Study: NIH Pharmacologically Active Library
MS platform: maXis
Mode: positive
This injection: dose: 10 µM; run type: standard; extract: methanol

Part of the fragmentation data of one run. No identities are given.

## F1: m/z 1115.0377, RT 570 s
m/z	intensité
82.0526	16
160.9469	15
163.0063	14
193.1232	14
194.0343	100
195.0395	33
196.0335	44
496.9781	17
921.9863	16
967.9863	19

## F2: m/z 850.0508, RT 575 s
m/z	intensité
547.7510	32
599.4327	37
649.5373	40
660.6730	29
692.3419	49
696.7952	33
721.6263	35
739.1072	32
807.5668	29
807.9849	100

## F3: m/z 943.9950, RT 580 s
m/z	intensité
78.8907	35
402.1358	31
499.0029	43
633.8173	34
667.1393	45
704.7452	55
756.5066	37
777.4683	31
794.3071	36
943.9962	100

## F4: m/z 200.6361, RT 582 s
m/z	intensité
101.9498	41
113.9577	31
116.9245	36
116.9803	100
128.9536	42
129.9454	31
131.9702	41
151.1325	40
177.0352	34
180.0724	35

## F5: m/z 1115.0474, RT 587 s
m/z	intensité
69.0997	19
165.8057	16
192.0242	15
194.0345	100
196.0324	64
197.0763	18
226.1626	18
294.0918	15
327.2233	15
534.7997	16

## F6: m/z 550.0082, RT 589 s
m/z	intensité
115.9607	100
117.9611	64
295.9343	35
313.9355	44
319.9270	42
327.9762	35
373.8782	35
463.2035	43
537.9295	37
547.0012	37

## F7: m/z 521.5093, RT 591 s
m/z	intensité
70.8847	93
277.8936	100
286.1591	72
296.8800	78
346.8239	75
386.9716	83
395.9774	80
404.0381	74
441.9915	78
478.7002	74

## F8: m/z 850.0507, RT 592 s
m/z	intensité
412.9399	32
428.2953	31
563.9958	29
633.4969	41
649.6793	32
675.9761	38
676.9531	29
808.0031	100
808.9606	31
809.0120	42

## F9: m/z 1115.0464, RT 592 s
m/z	intensité
129.0916	15
192.0199	13
194.0362	100
195.0502	15
196.0356	62
204.0209	14
377.0174	14
423.8010	13
853.2736	14
873.1786	14

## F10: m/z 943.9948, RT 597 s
m/z	intensité
240.9959	42
281.8795	38
395.4750	47
426.8759	46
491.4830	53
614.7726	38
739.9305	39
743.9694	40
922.0716	57
943.9956	100

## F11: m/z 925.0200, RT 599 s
m/z	intensité
247.9288	6
453.9451	6
545.9479	5
565.9525	7
677.9805	13
789.9893	18
791.0067	4
921.8861	4
922.0124	100
923.0155	38

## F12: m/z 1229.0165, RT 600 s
m/z	intensité
165.9234	76
172.1203	83
302.0598	68
304.2569	81
307.2673	81
360.9229	78
536.9232	66
984.9451	63
1097.0170	100
1229.0081	81
